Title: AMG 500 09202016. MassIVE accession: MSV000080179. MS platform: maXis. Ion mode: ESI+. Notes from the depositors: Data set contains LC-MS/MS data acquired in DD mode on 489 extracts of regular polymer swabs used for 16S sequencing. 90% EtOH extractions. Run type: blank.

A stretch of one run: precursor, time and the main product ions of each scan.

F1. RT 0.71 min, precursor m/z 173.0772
TOP | 173.078
MID | 102.966; 125.957; 155.965; 88.014; 148.981
LOW | 118.922; 133.930; 167.952; 108.914; 84.958; 116.966; 127.038

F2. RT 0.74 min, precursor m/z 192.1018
TOP | 192.100
MID | 103.994; 150.086; 149.084; 154.970
LOW | 183.904; 168.054; 135.041; 150.928; 114.973; 181.044

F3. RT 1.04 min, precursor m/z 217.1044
TOP | 217.102
MID | 174.180; 146.966; 149.012; 206.944; 194.944; 211.203
LOW | 174.081; 161.129; 171.926

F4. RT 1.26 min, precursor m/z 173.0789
TOP | 173.077
MID | 148.978; 150.011; 89.941
LOW | 102.971; 122.020; 144.980; 149.943; 163.054; 131.929; 87.074

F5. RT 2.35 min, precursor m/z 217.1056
TOP | 217.102
MID | 151.942; 203.950
LOW | 208.961; 135.925; 174.962; 140.987; 204.136

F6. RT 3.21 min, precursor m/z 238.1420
TOP | 178.123
MID | 136.114; 168.930; 138.098
LOW | 172.981; 149.086; 108.083; 213.922; 227.017; 119.057

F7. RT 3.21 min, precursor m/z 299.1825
TOP | 299.186
MID | 83.051
LOW | 98.030; 85.100; 225.118; 228.886; 280.176; 257.248; 220.982; 184.961

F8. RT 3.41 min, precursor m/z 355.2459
TOP | 355.244
MID | 353.311; 143.004; 353.230; 86.096; 177.128; 217.195
LOW | 353.134; 84.086

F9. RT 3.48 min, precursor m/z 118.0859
TOP | 118.086
MID | 116.972; 117.070; 117.958

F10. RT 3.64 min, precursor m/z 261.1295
TOP | 261.129
MID | 196.953; 237.947
LOW | 259.113; 177.138

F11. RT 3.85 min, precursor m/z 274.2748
TOP | 274.276
MID | 106.084
LOW | 254.244; 135.117; 93.068; 256.254; 219.905; 231.945

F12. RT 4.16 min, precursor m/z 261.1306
TOP | 80.949; 235.896
HIGH | 158.984

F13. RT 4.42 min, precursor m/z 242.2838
TOP | 242.286
MID | 208.871; 194.941; 173.988
LOW | 239.099; 201.134; 133.066; 174.898

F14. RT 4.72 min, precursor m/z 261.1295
TOP | 261.127
MID | 259.111; 241.275; 243.210; 249.887; 198.170; 117.954
LOW | 138.090; 254.893; 222.870; 246.992

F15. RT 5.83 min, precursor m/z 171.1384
TOP | 171.138
LOW | 115.077

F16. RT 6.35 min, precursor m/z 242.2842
TOP | 242.284
MID | 242.244; 241.019

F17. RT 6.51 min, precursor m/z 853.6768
TOP | 853.675
LOW | 849.725; 283.262; 807.999; 311.297; 850.720; 597.434; 312.292; 851.546; 285.261; 569.404; 284.270; 689.879; 157.121; 851.738; 200.172; 81.032; 149.022; 852.030; 798.409; 115.075; 155.012

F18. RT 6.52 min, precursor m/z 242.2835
TOP | 242.283
LOW | 242.249; 241.079

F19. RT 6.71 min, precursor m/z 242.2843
TOP | 242.286
MID | 85.100
LOW | 115.052; 156.138; 218.872; 202.903

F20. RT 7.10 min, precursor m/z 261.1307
TOP | 261.128
MID | 136.087
LOW | 106.072

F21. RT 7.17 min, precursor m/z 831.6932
TOP | 311.295; 283.264
MID | 284.267; 312.300
LOW | 355.322

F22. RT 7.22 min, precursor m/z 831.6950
TOP | 311.295; 283.263
HIGH | 312.299
MID | 284.266
LOW | 313.302; 443.373; 311.250; 265.273

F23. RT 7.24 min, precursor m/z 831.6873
TOP | 311.295; 283.262
MID | 312.299; 284.266

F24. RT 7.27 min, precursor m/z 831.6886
TOP | 283.263; 311.295
MID | 312.297; 284.266
LOW | 285.268; 264.269

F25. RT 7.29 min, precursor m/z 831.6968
TOP | 283.264; 311.295
MID | 312.300; 284.268

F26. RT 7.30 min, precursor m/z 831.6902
TOP | 283.264; 311.295
MID | 312.299; 284.267
LOW | 264.267; 285.274

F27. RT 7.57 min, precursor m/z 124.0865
TOP | 124.088
MID | 83.057

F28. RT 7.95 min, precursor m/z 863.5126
TOP | 589.245; 863.511
HIGH | 590.248
MID | 485.232; 591.259; 529.225; 486.237; 443.220; 530.228; 442.216; 457.202
LOW | 98.983; 472.220; 457.239; 427.194; 471.217; 501.231; 487.249; 473.231; 441.203; 515.207; 458.241

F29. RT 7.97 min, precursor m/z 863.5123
TOP | 589.246; 863.512
HIGH | 590.249
MID | 485.235; 591.259; 529.223; 530.228
LOW | 471.217; 486.236; 443.216; 457.235; 531.239; 457.201; 98.983; 458.206; 442.213; 487.247; 472.226; 441.210; 592.261; 533.254; 544.242

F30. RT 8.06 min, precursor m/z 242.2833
TOP | 242.285
MID | 242.253
